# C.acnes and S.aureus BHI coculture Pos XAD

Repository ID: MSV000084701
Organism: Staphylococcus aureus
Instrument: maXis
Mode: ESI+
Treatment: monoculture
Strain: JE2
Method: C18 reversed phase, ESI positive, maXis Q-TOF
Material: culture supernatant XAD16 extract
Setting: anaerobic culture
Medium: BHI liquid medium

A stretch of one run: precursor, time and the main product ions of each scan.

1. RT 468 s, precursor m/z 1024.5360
148.0599=4 245.1117=63 246.1221=9 295.1647=65 296.1657=19 314.1858=19 342.1794=9 343.1889=6 355.1606=19 356.1449=9 373.1677=18 374.1688=6 392.1730=4 392.2178=58 393.2180=17 427.2720=5 455.2670=10 456.2716=6 469.2321=4 472.2926=5 486.2659=7 511.2898=36 512.2940=10 539.2836=100 540.2900=28 541.2878=6 583.3237=48 584.3304=15 624.3605=4 652.3702=51 653.3692=22 669.4076=7 780.4308=15 781.4324=8 827.4307=8 828.4467=4

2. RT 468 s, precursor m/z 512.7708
101.0740=7 140.1049=8 148.0608=16 170.1158=18 171.1478=14 183.1503=10 184.1105=9 195.1118=12 207.1109=9 208.1075=7 209.0842=12 217.1305=27 227.1066=7 229.1550=17 230.1089=9 233.1593=7 244.1308=19 245.1151=100 246.1124=17 247.1293=9 255.1616=7 283.1308=30 284.1297=10 295.1656=41 314.1894=7 342.1810=17 351.2060=10 357.1508=8 358.2107=9 389.2195=10 392.2166=13 455.2706=28 456.2655=10 469.2331=12 472.2867=14 486.2693=18

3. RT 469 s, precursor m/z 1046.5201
186.0757=1 199.1082=1 204.0793=1 227.1005=1 229.1509=4 230.1546=1 244.1306=2 245.1111=2 263.1400=1 274.0948=3 276.1227=1 319.1087=1 326.2029=2 341.1676=2 344.1807=4 350.1664=1 355.1624=1 360.1833=1 374.1665=1 376.1858=1 418.1999=2 427.2791=1 428.2076=1 439.2773=2 465.2207=1 489.2712=1 514.2701=1 539.2885=1 563.2697=1 583.3160=1 584.3308=1 638.3511=1 653.3696=1 918.4782=1 1044.4590=1 1046.5197=100

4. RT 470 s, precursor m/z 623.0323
186.1239=5 204.9739=4 229.1508=7 287.9441=4 289.9422=6 291.9436=4 331.9543=9 333.9476=6 351.9622=8 353.9575=6 379.2266=4 393.9686=18 394.9677=5 413.9727=14 415.9707=13 455.9825=20 457.9840=7 475.9980=17 477.9857=40 478.9840=5 540.0031=93 541.0039=10 558.0143=30 559.0170=5 623.0293=100

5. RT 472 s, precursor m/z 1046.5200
122.0332=1 215.1360=1 229.1475=2 230.1142=1 242.1491=1 244.1308=2 245.1106=4 256.0883=1 274.0907=2 292.1039=1 295.1703=1 296.1841=1 344.1828=3 373.1749=1 392.2144=1 495.1729=1 499.2543=1 511.1765=1 539.2783=1 540.2915=1 583.3110=1 584.3250=1 652.3899=1 654.3789=1 657.2405=1 681.2897=1 780.4305=1 781.4404=1 827.4272=1 849.4296=1 917.4734=2 926.5102=1 1028.4926=1 1043.5312=1 1044.5210=1 1046.5177=100

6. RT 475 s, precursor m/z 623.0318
186.1230=5 229.1536=7 244.1247=4 248.9763=3 269.9330=5 287.9498=4 289.9431=8 291.9374=4 292.9189=5 331.9538=13 333.9492=4 351.9586=10 393.9699=21 395.9631=3 413.9726=9 415.9730=14 455.9868=17 457.9843=7 475.9899=22 476.9992=4 477.9884=41 540.0056=85 541.0089=14 558.0171=31 623.0317=100

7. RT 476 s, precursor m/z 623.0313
120.0784=5 125.9906=7 186.1200=5 204.9698=4 229.1530=7 269.9362=6 284.1188=4 287.9467=4 289.9440=7 290.9261=4 309.9480=4 329.9556=5 331.9519=9 351.9605=8 353.9543=6 391.9760=3 393.9713=23 395.9658=5 397.2044=4 411.9792=4 413.9738=17 415.9702=15 416.9713=5 455.9869=23 456.9916=4 457.9877=7 475.9930=25 477.9853=45 478.9862=4 540.0052=93 541.0047=14 558.0162=38 559.0198=3 602.0208=3 623.0314=100

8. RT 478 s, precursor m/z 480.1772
105.0343=5 110.0733=4 121.0818=4 123.0385=4 126.0196=11 126.0686=4 135.1155=4 138.1253=8 172.1083=4 175.1262=4 186.1354=3 195.0773=3 196.0547=4 207.0740=3 207.1073=11 235.1080=5 235.1359=4 245.1277=6 250.0779=4 251.1359=6 252.0356=4 255.0805=4 269.0913=5 270.0381=26 270.1025=6 271.0824=4 271.1608=3 275.1392=4 320.0658=4 339.2644=6 367.0938=100 368.0940=13 370.1043=3 381.2079=4 434.1612=4 480.1778=71

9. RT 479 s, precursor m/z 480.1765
114.0517=6 120.0708=4 136.0743=7 138.0520=8 138.1255=5 165.1035=4 166.0803=5 176.1411=6 183.1787=6 188.0688=5 207.1175=11 211.0805=5 217.1337=4 224.0349=8 229.1514=6 231.1122=4 235.1146=4 237.0542=4 244.0922=4 245.1062=4 249.1320=4 251.1379=11 261.0822=6 269.1276=6 270.0394=29 284.1217=4 296.1950=4 367.0925=100 368.0927=23 369.0852=4 382.1810=4 392.1825=6 410.6846=4 432.2003=6 435.1702=5 480.1786=61

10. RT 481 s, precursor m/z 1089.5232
115.0739=6 147.0791=6 183.1523=6 230.1151=12 233.1236=23 244.1295=8 245.1120=8 261.1227=57 262.1308=11 279.1400=5 326.2098=6 327.1061=5 344.1822=9 376.1867=100 377.1863=29 436.1910=7 453.2002=7 454.1917=67 455.1968=9 480.1861=13 489.2677=9 521.2891=5 539.2510=5 555.2581=9 573.2723=15 583.2269=6 601.2656=55 602.2545=15 604.2457=5 633.2959=5 686.3430=9 714.2969=8 714.3403=33 715.3563=16 716.3452=7 811.3885=6

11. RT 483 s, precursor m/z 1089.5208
147.0765=9 183.1475=9 217.1305=9 229.1553=15 230.1208=6 233.1318=26 243.1335=6 244.0918=8 244.1261=6 261.1228=75 262.1259=15 343.1622=9 344.1784=10 376.1866=100 377.1952=7 378.1934=15 452.1647=6 454.1362=7 454.1946=70 455.1960=32 490.2772=7 528.2827=7 556.2249=7 573.2696=15 584.2727=6 601.1924=7 601.2589=75 602.2635=23 603.2688=11 604.2712=6 636.3426=12 660.2966=7 714.3409=39 715.3437=16 716.3608=7 1003.5223=6

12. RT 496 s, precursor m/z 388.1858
129.0677=4 130.0612=6 131.0671=5 144.0492=4 146.0619=6 149.0197=4 156.0363=4 156.0805=14 168.0782=4 168.1021=6 170.0567=4 171.0100=4 178.1226=4 183.0898=28 184.0757=100 185.0746=11 188.0682=13 189.0697=4 189.1277=4 194.1140=5 196.2033=4 197.0739=4 198.0773=4 207.1409=4 211.0815=9 212.0205=4 229.0952=55 230.0928=5 235.0939=4 240.0688=7 241.1536=4 257.0859=5 279.1639=4 284.1013=5 287.1407=4 325.1544=6

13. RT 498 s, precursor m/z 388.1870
103.0567=4 117.0499=4 130.0646=43 136.0781=4 144.0500=4 146.0593=12 156.0761=11 158.0562=6 159.0954=5 166.0826=8 167.9911=4 183.0883=32 184.0463=5 184.0748=100 185.0771=16 185.1048=9 186.0922=4 187.0387=5 188.0713=16 194.0500=6 196.0755=7 197.0860=5 198.1114=6 211.0859=7 215.0779=5 229.0979=79 230.0956=7 231.1224=4 240.1429=4 241.0769=5 247.1114=4 251.0885=6 275.0932=4 279.1189=5 280.1483=4 315.1668=4

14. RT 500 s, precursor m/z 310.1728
106.0645=7 109.0314=4 109.0715=4 111.0619=5 112.0807=5 115.0403=5 118.0642=4 120.0810=4 133.0595=4 134.0515=4 136.0617=5 137.1043=5 148.0707=6 150.0743=4 164.0792=4 165.1012=39 167.1215=6 178.0694=6 183.1113=4 188.0708=4 192.0753=29 193.0957=100 194.0923=7 211.1034=8 212.1114=5 221.1131=5 246.1586=4 247.1140=4 252.0720=4 255.0959=4 261.1483=4 264.1281=6 264.1704=91 265.1669=10 275.0352=5 310.1752=27

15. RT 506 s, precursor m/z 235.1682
111.0557=3 114.0388=4 123.0425=3 124.9632=3 128.0466=20 129.0536=4 146.0244=14 146.0536=8 147.0645=4 149.0598=4 150.1061=4 163.0683=4 163.1145=7 164.0916=16 169.1064=4 177.0954=7 179.1052=63 180.0831=6 180.1078=15 193.1322=25 205.1248=4 205.1597=3 206.0949=100 207.0948=19 209.1037=4 219.1332=11 235.1658=72

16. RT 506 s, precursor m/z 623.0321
186.1207=5 204.9707=3 206.9686=4 229.1508=5 269.9322=4 284.1243=5 287.9468=5 289.9433=8 290.9247=6 291.9372=4 329.9648=4 331.9524=9 333.9417=4 351.9638=10 352.9387=4 353.9568=4 373.9727=4 393.9689=24 395.9674=5 413.9783=11 415.9725=11 455.9854=27 457.9802=9 475.9923=24 476.9941=6 477.9895=42 478.9878=6 540.0051=94 541.0046=16 558.0159=34 621.4210=9 623.0333=100

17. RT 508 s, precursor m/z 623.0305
186.1230=7 229.1508=3 247.9387=4 284.1270=4 289.9434=5 290.9290=4 291.9380=4 292.9227=3 329.9586=4 331.9541=10 351.9572=7 352.9400=3 353.9544=3 373.9654=5 391.9813=3 393.9689=14 395.9644=4 411.9800=4 413.9756=11 415.9725=11 455.9857=14 457.9785=7 475.9919=15 477.9882=27 478.9812=6 495.9976=4 540.0050=100 541.0073=10 558.0149=27 559.0122=3 623.0305=87

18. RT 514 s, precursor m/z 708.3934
120.0793=6 146.0929=4 147.0772=11 148.0544=4 156.0794=4 169.1303=5 183.1489=5 186.8565=4 197.1252=7 198.1205=4 205.1022=5 211.1380=3 213.1604=11 225.1615=5 227.1062=4 229.1530=11 236.1477=4 241.1464=5 244.1274=100 245.1139=7 245.1326=9 269.1523=6 284.1218=4 305.1652=4 322.1413=5 324.1097=4 334.1694=5 366.2016=19 367.2025=6 376.2337=4 384.0899=4 428.2152=5 437.1864=7 440.2642=4 665.3072=4 706.3302=6

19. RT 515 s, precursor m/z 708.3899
147.0740=27 183.1447=4 187.1101=5 197.1283=3 209.1312=3 213.1600=6 226.1181=3 227.1022=4 229.1527=11 231.0975=4 241.1510=6 244.0421=3 244.1286=100 245.1128=9 245.1296=8 246.1339=3 250.1313=3 259.0845=3 269.1486=11 302.1775=3 322.2051=4 338.2090=4 366.1964=10 367.2030=3 384.1935=3 397.2049=3 437.2684=3 439.1982=3 463.0573=3 470.1650=3 475.2614=3 497.1884=3 550.2578=3 564.1953=3 622.0312=3 705.3371=6

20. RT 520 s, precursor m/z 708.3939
147.0738=17 156.9602=3 169.1306=2 170.0574=5 178.9420=2 187.1036=2 203.0688=2 213.0845=3 217.1325=3 227.0986=7 229.1548=4 241.1486=4 243.1608=2 244.1288=100 245.1286=15 250.1166=2 269.1471=6 270.1517=3 322.1015=8 326.2028=2 338.1993=2 360.1717=3 366.2009=18 367.2086=4 440.2523=2 445.1459=2 472.7712=3 499.3203=2

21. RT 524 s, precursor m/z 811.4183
132.1077=5 169.0590=6 176.0647=6 203.0868=6 211.1446=9 213.1198=9 215.1421=12 229.1536=12 241.0794=9 244.1307=14 245.1293=9 247.0779=7 258.1049=12 263.1331=6 276.1143=8 281.1039=6 294.1883=6 310.1737=7 322.1776=11 342.1873=5 344.1715=7 355.1914=6 357.2008=6 391.2367=6 395.2098=6 409.2426=100 410.2438=17 411.2468=6 494.2113=6 510.3183=6 534.2676=6 566.2209=5 569.2936=6 597.2781=6 665.3609=8 696.3013=6

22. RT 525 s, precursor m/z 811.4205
147.0774=16 156.0847=5 171.0737=8 184.0731=5 207.1179=5 213.1233=22 215.1342=19 229.1563=23 241.0909=6 244.1289=7 263.1346=5 286.1353=7 290.0984=5 290.9398=7 292.1669=7 311.1482=8 312.1949=5 320.1606=5 322.1794=9 343.1896=10 384.1124=5 384.1936=5 409.2462=100 410.2450=26 430.2053=6 451.2253=6 459.1859=5 466.2331=5 508.3113=8 512.2886=5 536.3066=8 597.2667=6 665.3503=9 666.3685=8 809.3871=5 811.4140=7

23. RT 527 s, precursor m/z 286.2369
110.0700=28 118.0603=6 121.0105=10 132.1005=7 133.1080=6 137.0085=12 141.1063=5 152.9997=7 155.0190=30 155.0871=5 157.0000=8 171.0120=100 172.0143=20 173.0091=7 173.1262=10 178.1313=18 194.0256=5 194.0820=6 195.1249=5 206.1283=8 221.1104=7 223.1562=10 237.1025=7 240.1604=6 241.0969=5 251.1490=10 284.2951=7

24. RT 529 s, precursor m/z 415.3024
98.0975=7 107.0863=6 140.0698=6 165.1012=6 174.9868=8 181.0617=6 194.0917=9 195.0865=8 208.9957=6 225.0889=6 233.9939=11 243.0880=6 249.9261=5 254.0249=5 257.0555=5 261.1326=7 280.1397=15 289.0967=7 291.1701=6 336.1666=6 351.1425=6 354.1886=6 379.2247=6 381.2848=9 397.3146=6 413.2473=7 415.3028=100

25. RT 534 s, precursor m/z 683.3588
195.1116=22 198.1302=6 203.1044=6 209.1623=22 211.1448=10 215.1383=67 216.1448=10 229.1481=8 230.1142=8 237.1611=16 243.1219=6 257.1285=6 266.1820=13 272.1601=10 286.1397=6 294.1821=19 310.1743=10 356.2133=6 360.0529=6 373.0797=6 384.2148=12 385.2245=8 395.2241=9 409.2429=100 410.2495=16 411.2139=8 441.1003=6 441.2310=23 442.2429=9 452.0717=6 469.2385=10 508.2983=6 551.3192=6 571.2151=6 622.0281=7 680.4144=7

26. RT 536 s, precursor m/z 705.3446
115.0849=7 140.0671=9 156.9604=8 169.0732=10 183.1485=7 189.0864=9 211.1393=6 213.1597=8 229.1548=7 241.1570=6 244.1280=100 251.0919=7 255.0843=7 259.0961=8 274.1269=6 287.0188=6 299.1579=7 316.1179=6 348.1520=7 357.1454=8 361.0771=6 366.1988=6 379.1805=8 419.0969=6 423.1481=6 433.2462=6 437.1783=7 440.2437=7 470.1758=6 525.2134=6 576.2969=8 606.2721=7 654.1671=6 703.3591=7 703.4518=7 705.3406=51

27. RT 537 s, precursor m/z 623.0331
120.0807=4 289.9426=9 329.9547=4 331.9544=12 333.9536=6 334.9417=4 351.9592=6 352.9412=4 353.9583=4 373.9637=4 393.9706=25 411.9789=6 413.9762=15 415.9693=14 416.9581=4 455.9878=19 457.9848=7 475.9930=24 477.9893=43 494.0083=5 540.0073=92 541.0103=8 558.0176=40 623.0330=100

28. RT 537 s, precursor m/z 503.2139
102.0537=4 128.9495=3 130.0650=9 144.0771=3 146.0265=3 146.0590=3 156.0781=4 157.0726=2 158.0959=4 161.0489=3 170.0562=4 176.1470=2 183.0908=17 184.0750=53 185.0797=5 188.0707=11 198.1307=3 199.1045=5 205.1039=3 207.1121=3 211.0862=3 223.0720=3 229.0966=100 229.1587=3 230.0954=8 231.1134=5 255.0800=3 255.1500=3 260.1202=3 293.1305=4 334.2374=2 339.2737=3 356.1383=3 385.2431=3 457.2124=3 485.3021=3

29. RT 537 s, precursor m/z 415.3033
95.0868=6 114.0820=6 116.0694=6 119.0845=9 120.0895=7 127.0829=7 146.0281=6 170.0618=9 178.0853=5 190.0871=7 191.0705=7 209.0808=6 297.1421=5 333.1599=5 342.1605=6 350.2149=6 353.2357=6 362.1542=6 363.1631=5 368.1355=6 370.1476=5 381.2821=13 397.1978=6 413.2079=7 415.3022=100

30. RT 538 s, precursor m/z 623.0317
229.1563=3 245.9358=3 246.9234=3 269.9386=6 287.9436=4 289.9420=5 290.9281=5 291.9333=4 292.9209=4 329.9511=6 331.9502=12 332.9337=5 333.9466=6 349.9616=3 351.9601=6 353.9589=7 391.9737=3 393.9706=26 395.9647=6 413.9762=13 414.9731=4 415.9702=9 455.9887=17 457.0026=3 457.9854=6 475.9954=20 477.9884=39 478.9851=5 540.0055=90 541.0123=15 558.0198=24 602.0231=4 623.0330=100

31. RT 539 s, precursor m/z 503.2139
99.0570=2 124.9393=3 130.0660=9 144.0792=2 146.0580=4 183.0917=18 184.0741=62 185.0764=12 185.1085=3 188.0697=9 189.0728=2 196.0732=3 197.1257=2 199.1041=6 201.1023=2 206.0995=3 211.0806=2 229.0959=100 230.0996=14 247.1330=3 255.1464=3 257.0911=6 265.1313=3 283.1425=4 287.1439=3 293.1273=2 328.1648=3 370.1656=3 503.2148=3

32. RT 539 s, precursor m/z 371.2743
132.0124=6 146.0616=8 156.9942=6 165.0704=6 166.0739=7 181.1085=7 199.0913=6 216.0679=6 225.0938=7 229.0589=9 251.0651=6 257.0558=7 257.0841=7 279.0746=8 281.0797=6 282.1683=6 289.1259=6 311.1786=7 369.1346=10 371.2767=100

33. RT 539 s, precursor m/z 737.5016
101.0610=2 130.0497=2 146.0987=2 147.0696=3 195.1207=2 213.0682=2 216.0636=2 229.1534=6 234.0000=2 237.0852=3 244.1296=3 246.1089=2 268.1921=2 271.0840=2 290.1094=2 314.1420=3 316.1867=2 317.1100=2 320.0988=2 341.1101=2 344.1882=2 352.1239=2 352.1612=2 405.1960=2 410.2516=2 437.1954=3 438.1922=2 452.0786=2 481.1971=2 482.2068=2 499.1655=2 516.1918=2 735.2689=2 735.3815=2 737.5026=100

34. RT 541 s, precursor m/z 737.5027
133.0858=2 156.0398=2 177.1104=2 178.9445=3 183.0798=2 184.0713=3 203.0816=2 220.0845=2 229.1545=8 244.1271=2 254.1591=2 274.1219=2 283.1234=3 288.0467=2 302.1659=3 310.2156=2 314.1991=2 317.0010=2 322.1781=2 330.1435=2 344.1582=2 367.1116=2 370.0775=2 387.1571=3 392.1613=2 431.1631=2 431.2026=2 437.1864=2 452.1314=2 492.2041=2 508.2506=2 621.3304=2 622.0343=2 734.2597=3 735.3028=2 737.5041=100

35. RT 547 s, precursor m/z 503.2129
130.0621=4 146.0593=3 183.0918=17 184.0741=54 185.0768=5 188.0697=13 199.1064=4 211.0820=2 229.0961=100 230.0982=15 255.1476=3 257.0916=2 265.1331=2 283.1432=3 311.1339=2

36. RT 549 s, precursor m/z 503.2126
130.0647=8 146.0609=5 183.0903=16 184.0744=60 185.0770=11 185.1037=2 188.0688=10 189.0740=2 199.1095=3 211.0869=3 229.0968=100 230.1000=14 255.1467=2 257.0940=3 283.1396=3 293.1301=2 328.1638=3

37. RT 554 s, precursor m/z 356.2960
97.0467=14 99.0517=18 101.0698=14 117.0373=19 119.0496=90 125.0703=15 132.0447=15 133.0658=100 137.0591=16 142.0430=15 147.0776=33 149.0604=17 151.0734=27 165.1216=15 166.0988=20 169.0259=14 169.0535=15 178.9463=18 185.1400=15 192.0766=14 193.0528=16 195.0847=28 207.0704=22 213.0972=27 221.1086=15 242.1502=18 249.1889=15 251.0379=14 273.1559=15 273.2157=16 276.1682=15 288.1669=14 315.2475=20 315.2659=19 333.2763=15 339.2475=15

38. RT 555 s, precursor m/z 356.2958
99.0240=35 101.0419=28 110.0726=33 119.0507=55 135.0456=25 137.0610=42 137.0801=33 147.0817=37 149.0630=59 151.0857=28 155.0683=42 166.0958=31 178.9469=100 183.0815=29 199.0858=39 207.1449=36 213.1002=84 217.1665=26 221.1300=34 223.0839=40 229.1949=25 235.1667=32 247.2089=25 254.2035=24 255.1053=27 267.1206=24 282.1935=26 297.2394=44 309.1312=27 354.1913=25

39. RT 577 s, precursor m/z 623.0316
125.9898=4 204.9770=5 206.9661=4 269.9347=4 287.9444=7 289.9407=8 291.9372=4 309.9521=5 329.9527=3 331.9518=10 333.9461=4 351.9619=8 352.9446=4 353.9578=6 393.9752=13 394.9816=3 395.9661=6 413.9734=12 415.9678=12 455.9855=18 457.9797=5 475.9941=19 476.9924=5 477.9872=41 478.9867=6 540.0061=90 541.0060=15 558.0182=30 559.0190=6 619.4357=20 620.4433=22 621.4470=7 623.0323=100

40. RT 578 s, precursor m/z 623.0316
245.9336=4 247.9316=5 269.9378=6 287.9467=3 289.9428=9 290.9240=4 291.9368=5 311.9478=4 329.9635=4 331.9561=11 333.9466=3 351.9616=12 393.9687=23 395.9617=4 411.9823=5 413.9799=13 415.9703=16 455.9876=23 457.9840=7 475.9933=21 476.9994=4 477.9884=40 478.9894=7 540.0070=100 541.0055=15 558.0160=41 559.0150=4 619.4404=17 620.4408=26 621.4481=5 623.0327=94
